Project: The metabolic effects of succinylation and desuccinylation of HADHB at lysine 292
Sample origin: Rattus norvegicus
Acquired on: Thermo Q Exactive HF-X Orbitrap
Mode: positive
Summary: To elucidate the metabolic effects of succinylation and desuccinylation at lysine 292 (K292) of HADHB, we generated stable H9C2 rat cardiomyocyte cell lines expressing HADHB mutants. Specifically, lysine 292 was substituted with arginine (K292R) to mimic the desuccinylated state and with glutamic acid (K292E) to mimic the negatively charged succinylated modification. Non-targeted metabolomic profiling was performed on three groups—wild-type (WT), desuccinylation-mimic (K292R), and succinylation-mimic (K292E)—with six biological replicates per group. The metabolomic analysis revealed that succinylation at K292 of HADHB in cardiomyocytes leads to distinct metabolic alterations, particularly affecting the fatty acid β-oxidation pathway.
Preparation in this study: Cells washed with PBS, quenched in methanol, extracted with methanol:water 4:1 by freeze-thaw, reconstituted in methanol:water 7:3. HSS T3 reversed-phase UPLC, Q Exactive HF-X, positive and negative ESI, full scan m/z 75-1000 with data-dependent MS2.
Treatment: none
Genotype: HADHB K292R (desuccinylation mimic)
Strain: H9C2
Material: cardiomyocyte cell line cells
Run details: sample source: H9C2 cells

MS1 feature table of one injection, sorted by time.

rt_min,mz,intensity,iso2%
5.13,120.102,2.5e6,-
5.13,111.519,1.9e6,-
5.13,83.055,1.2e6,-
5.13,470.180,8.7e5,-
5.13,307.510,7.4e5,-
5.13,200.013,6.9e5,-
5.15,221.154,7.2e6,-
5.15,295.111,2.1e6,-
5.15,236.957,1.2e6,-
5.15,223.170,9.0e5,-
5.16,83.066,1.5e6,-
5.16,933.759,1.4e6,-
5.16,572.212,1.2e6,-
5.16,381.254,1.1e6,-
5.16,136.076,8.1e5,-
5.16,98.014,6.7e5,-
5.17,237.149,2.2e6,-
5.17,510.194,2.0e6,-
5.17,277.141,1.9e6,-
5.17,222.055,1.6e6,-
5.17,255.158,1.6e6,-
5.17,442.301,1.4e6,-
5.17,750.535,1.0e6,-
5.17,93.070,1.0e6,-
5.17,219.138,9.9e5,-
5.17,136.112,9.7e5,-
5.17,537.166,7.0e5,-
5.17,419.316,6.8e5,-
5.17,124.059,6.2e5,-
5.17,98.981,6.1e5,-
5.18,180.175,7.6e6,-
5.18,163.148,2.8e6,-
5.18,181.159,2.3e6,-
5.18,245.175,2.3e6,-
5.18,209.153,2.1e6,-
5.18,227.165,1.6e6,-
5.18,208.169,1.4e6,-
5.18,124.112,1.4e6,-
5.18,138.128,1.3e6,-
5.18,191.143,9.5e5,-
5.18,111.044,8.4e5,-
5.18,341.137,8.1e5,-
5.18,106.066,6.5e5,-
5.18,197.118,6.4e5,-
5.18,277.179,6.3e5,-
5.20,188.107,2.5e6,-
5.20,933.405,1.8e6,-
5.20,881.604,1.7e6,-
5.20,301.198,9.9e5,-
5.20,156.138,9.3e5,-
5.20,217.979,8.2e5,-
5.20,183.102,7.0e5,-
5.20,316.212,6.8e5,-
5.21,295.021,2.3e6,-
5.21,174.092,1.6e6,-
5.21,104.031,1.3e6,-
5.21,102.067,8.1e5,-
5.21,128.108,6.9e5,-
5.22,592.220,1.8e6,-
5.22,348.070,7.4e5,-
5.23,137.530,6.2e5,-
5.23,102.128,6.2e5,-
5.25,195.138,7.7e6,-
5.25,452.190,2.8e6,-
5.25,216.160,2.7e6,-
5.25,648.210,1.8e6,-
5.25,235.131,1.7e6,-
5.25,359.292,1.6e6,-
5.25,213.149,1.5e6,-
5.25,718.283,1.4e6,-
5.25,253.180,1.4e6,-
5.25,171.101,6.2e5,-
5.26,560.244,5.3e6,-
5.26,230.175,2.3e6,-
5.26,94.546,1.5e6,-
5.26,263.222,1.4e6,-
5.26,137.096,1.2e6,-
5.26,202.970,9.6e5,-
5.26,338.142,9.1e5,-
5.26,285.204,8.2e5,-
5.26,260.258,8.1e5,-
5.27,94.046,9.4e6,-
5.27,195.065,3.0e6,-
5.27,180.138,2.6e6,-
5.27,479.189,1.8e6,-
5.27,83.065,1.8e6,-
5.27,734.562,1.5e6,-
5.27,294.174,1.5e6,-
5.27,248.060,1.2e6,-
5.27,215.983,1.2e6,-
5.27,164.067,9.7e5,-
5.27,98.061,7.2e5,-
5.27,175.112,6.3e5,-
5.27,131.053,6.2e5,-
5.27,121.028,5.9e5,-
5.28,253.163,8.8e5,-
5.28,103.059,7.4e5,-
5.28,279.217,7.1e5,-
5.28,106.050,6.5e5,-
5.30,232.190,5.2e6,-
5.30,219.101,2.8e6,-
5.30,251.164,1.3e6,-
5.30,233.154,7.3e5,-
5.30,735.577,6.4e5,-
5.30,274.092,6.0e5,-
5.31,302.306,2.2e6,-
5.31,340.195,1.8e6,-
5.31,299.110,1.8e6,-
5.31,277.129,1.6e6,-
5.31,180.102,1.4e6,-
5.31,151.076,1.3e6,-
5.31,289.048,1.2e6,-
5.31,786.594,1.2e6,-
5.31,284.973,7.0e5,-
5.32,307.247,4.0e6,-
5.32,425.279,1.3e6,-
5.32,200.013,8.1e5,-
5.32,173.165,8.0e5,-
5.32,251.000,7.7e5,-
5.32,256.264,6.0e5,-
5.33,324.274,1.9e6,-
5.33,494.200,9.0e5,-
5.35,261.207,2.5e6,-
5.35,313.237,9.8e5,-
5.35,222.112,9.4e5,-
5.35,277.179,9.0e5,-
5.35,236.162,6.7e5,-
5.35,151.148,5.9e5,-
5.36,292.154,5.2e6,-
5.36,214.181,4.8e6,-
5.36,213.143,2.6e6,-
5.36,147.080,1.6e6,-
5.36,656.778,1.5e6,-
5.36,331.248,1.2e6,-
5.36,241.144,8.4e5,-
5.36,269.157,8.2e5,-
5.37,524.207,7.5e6,15
5.37,289.237,3.1e6,-
5.37,286.959,1.6e6,-
5.37,284.960,1.6e6,-
5.37,217.180,6.6e5,-
5.37,684.198,6.3e5,-
5.38,261.112,4.3e6,-
5.38,351.274,4.3e6,-
5.38,490.260,1.8e6,-
5.38,306.171,1.7e6,-
5.38,275.127,1.5e6,-
5.38,233.118,1.4e6,-
5.38,247.133,1.3e6,-
5.38,293.139,1.2e6,-
5.38,431.206,1.1e6,-
5.38,310.164,1.1e6,-
5.38,83.055,9.7e5,-
5.38,249.148,8.5e5,-
5.38,308.251,7.7e5,-
5.38,165.128,7.6e5,-
5.38,348.312,7.6e5,-
5.38,144.081,6.5e5,-
5.40,267.160,2.8e6,-
5.40,373.255,2.7e6,-
5.40,301.010,2.2e6,-
5.40,135.081,2.1e6,-
5.40,701.563,8.4e5,-
5.41,258.221,2.6e6,-
5.41,276.233,2.5e6,-
5.41,133.065,2.1e6,-
5.41,734.571,1.7e6,-
5.41,442.337,1.3e6,-
5.41,243.208,1.0e6,-
5.42,163.075,6.2e6,-
5.42,327.214,4.0e6,-
5.42,145.065,2.8e6,-
5.42,377.289,1.3e6,-
5.42,413.330,1.2e6,-
5.42,486.363,7.9e5,-
5.42,137.529,6.6e5,-
5.43,329.231,3.6e6,-
5.43,342.174,1.7e6,-
5.43,395.300,1.4e6,-
5.43,230.136,1.3e6,-
5.43,417.282,1.1e6,-
5.43,685.208,6.5e5,-
5.45,368.300,7.4e6,-
5.45,300.291,2.4e6,-
5.45,177.127,2.2e6,-
5.45,338.145,7.7e5,-
5.46,83.063,2.0e6,-
5.46,83.066,1.4e6,-
5.46,760.129,1.4e6,-
5.46,313.237,8.1e5,-
5.47,359.288,8.6e6,-
5.47,358.281,2.4e6,-
5.47,113.096,1.3e6,-
5.47,511.296,1.2e6,-
5.47,751.552,1.1e6,-
5.47,207.138,9.8e5,-
5.47,130.533,8.8e5,-
5.48,261.206,3.6e6,-
5.48,224.092,2.4e6,-
5.48,278.233,1.5e6,-
5.48,283.188,1.3e6,-
5.48,368.265,1.2e6,-
5.48,707.546,9.6e5,-
5.48,243.159,9.5e5,-
5.50,333.263,5.8e6,-
5.50,168.138,5.6e6,-
5.50,592.220,3.2e6,-
5.50,604.323,1.5e6,-
5.51,310.217,3.1e6,-
5.51,292.207,2.5e6,-
5.51,759.982,1.8e6,-
5.52,361.179,1.7e6,-
5.52,149.132,1.5e6,-
5.52,412.291,1.5e6,-
5.52,528.309,1.0e6,-
5.52,207.018,8.6e5,-
5.53,412.326,5.6e6,-
5.53,307.247,4.1e6,-
5.53,102.536,3.6e6,-
5.53,479.189,3.4e6,-
5.53,718.283,2.3e6,-
5.53,258.206,1.6e6,-
5.53,456.317,1.6e6,-
5.53,225.185,1.0e6,-
5.53,111.541,1.0e6,-
5.53,269.175,9.5e5,-
5.53,261.112,8.0e5,-
5.53,121.028,7.8e5,-
5.55,327.214,5.7e6,-
5.55,311.222,4.1e6,-
5.55,245.117,2.8e6,-
5.55,273.093,1.1e6,-
5.55,185.154,1.1e6,-
5.55,96.045,1.1e6,-
5.55,701.563,1.0e6,-
5.55,112.051,1.0e6,-
5.56,158.986,3.6e6,-
5.56,263.128,2.9e6,-
5.56,111.519,2.4e6,-
5.56,296.257,2.3e6,-
5.56,456.352,1.4e6,-
5.56,115.965,1.2e6,-
5.56,191.164,1.1e6,-
5.56,202.995,8.2e5,-
5.57,91.505,2.3e6,-
5.57,786.440,2.1e6,-
5.57,718.780,1.7e6,-
5.57,225.149,1.6e6,-
5.57,293.210,1.3e6,-
5.57,338.342,1.1e6,-
5.57,167.143,8.6e5,-
5.57,155.974,8.1e5,-
5.58,256.264,8.0e6,-
5.58,90.507,5.7e6,-
5.58,329.232,3.7e6,-
5.58,167.107,2.9e6,-
5.58,223.096,2.6e6,-
5.58,196.017,2.0e6,-
5.58,133.530,1.7e6,-
5.58,102.038,1.3e6,-
5.58,115.095,8.7e5,-
5.60,340.282,6.5e6,-
5.60,79.574,5.3e6,-
5.60,113.017,5.3e6,-
5.60,351.273,5.3e6,-
5.60,152.107,5.0e6,-
5.60,166.123,4.9e6,-
5.60,79.576,3.7e6,-
5.60,429.190,3.4e6,-
5.60,656.771,2.4e6,-
5.60,79.827,9.7e5,-
5.60,780.554,9.1e5,-
5.61,227.126,8.8e6,-
5.61,222.171,6.5e6,-
5.61,285.289,6.4e6,-
5.61,233.104,3.7e6,-
5.61,229.133,2.5e6,-
5.61,393.286,2.3e6,-
5.61,211.123,1.9e6,-
5.61,387.214,1.4e6,-
5.61,183.010,1.4e6,-
5.61,79.824,1.3e6,-
5.61,732.619,1.1e6,-
5.61,102.030,6.7e5,-
5.62,384.309,7.4e6,-
5.62,334.294,5.3e6,-
5.62,235.191,4.4e6,-
5.62,129.070,2.6e6,-
5.62,252.217,2.3e6,-
5.62,99.513,1.6e6,-
5.62,257.173,1.5e6,-
5.62,207.174,1.3e6,-
5.62,90.583,1.2e6,-
5.62,378.322,1.1e6,-
5.62,704.515,9.6e5,-
5.62,267.158,8.4e5,-
5.63,428.336,3.7e6,-
5.63,112.520,3.4e6,-
5.63,318.335,2.8e6,-
5.63,90.580,1.5e6,-
5.63,121.023,1.3e6,-
5.63,122.060,1.2e6,-
5.63,519.136,1.1e6,-
5.63,111.044,1.0e6,-
5.65,217.144,2.0e6,-
5.65,179.143,1.7e6,-
5.65,223.170,1.6e6,-
5.65,123.050,1.6e6,-
5.65,88.048,1.4e6,-
5.65,522.229,1.2e6,-
5.66,84.081,7.0e6,-
5.66,221.154,2.5e6,-
5.66,454.339,1.6e6,-
5.66,760.129,1.3e6,-
5.66,151.062,1.1e6,-
5.66,239.164,1.0e6,-
5.66,228.162,9.5e5,-
5.66,503.299,9.0e5,-
5.66,182.032,8.9e5,-
5.66,164.067,8.5e5,-
5.66,98.014,7.2e5,-
5.67,111.523,7.4e6,-
5.67,371.240,4.1e6,-
5.67,707.535,1.8e6,-
5.67,343.287,1.4e6,-
5.67,108.045,1.3e6,-
5.67,759.983,1.2e6,-
5.67,202.181,1.1e6,-
5.67,143.107,1.1e6,-
5.67,181.159,1.1e6,-
5.67,171.076,9.2e5,-
5.67,291.255,9.1e5,-
5.67,164.042,8.1e5,-
5.68,590.199,3.3e6,-
5.68,190.050,2.5e6,-
5.68,141.983,2.4e6,-
5.68,408.359,2.1e6,-
5.68,127.112,1.2e6,-
5.68,233.154,9.9e5,-
5.68,205.159,8.3e5,-
5.68,307.511,7.7e5,-
5.70,494.406,5.0e6,-
5.70,307.247,3.7e6,-
5.70,279.217,2.6e6,-
5.70,289.238,2.2e6,-
5.70,966.723,1.6e6,-
5.70,308.244,1.5e6,-
5.70,261.206,1.5e6,-
5.70,313.200,1.2e6,-
5.70,118.047,1.0e6,-
5.70,169.122,8.2e5,-
5.70,251.047,7.6e5,-
5.70,153.993,6.6e5,-
5.71,410.311,8.4e6,-
5.71,343.295,6.7e6,-
5.71,240.232,3.5e6,-
5.71,322.078,3.4e6,-
5.71,299.063,3.2e6,-
5.71,291.217,2.5e6,-
5.71,707.545,1.9e6,-
5.71,415.267,1.3e6,-
5.71,316.284,7.5e5,-
5.71,240.028,7.2e5,-
5.72,192.138,8.5e6,-
5.72,272.259,4.5e6,-
5.72,447.202,2.3e6,-
5.72,186.222,2.2e6,-
5.72,297.133,1.9e6,-
5.72,751.541,1.8e6,-
5.72,133.065,1.5e6,-
5.72,217.159,6.9e5,-
5.73,351.273,6.3e6,-
5.73,333.263,4.5e6,-
5.73,132.036,2.8e6,-
5.73,293.138,2.7e6,-
5.73,145.065,2.4e6,-
5.73,538.431,1.7e6,-
5.73,102.128,8.4e5,-
5.73,121.028,8.3e5,-
5.73,773.590,6.4e5,-
5.73,218.943,6.2e5,-
5.75,120.026,3.2e6,-
5.75,373.255,2.3e6,-
5.75,95.044,1.7e6,-
5.75,135.117,1.3e6,-
5.75,253.144,1.2e6,-
5.75,89.024,1.1e6,-
5.75,99.045,1.0e6,-
5.75,690.563,1.0e6,-
5.75,197.154,9.3e5,-
5.75,251.000,8.3e5,-
5.75,173.079,7.7e5,-
5.75,160.984,6.1e5,-
5.75,102.030,6.1e5,-
5.76,412.326,3.4e6,-
5.76,183.174,1.9e6,-
5.76,266.152,1.3e6,-
5.76,395.301,1.2e6,-
5.76,235.133,9.8e5,-
5.76,114.055,7.6e5,-
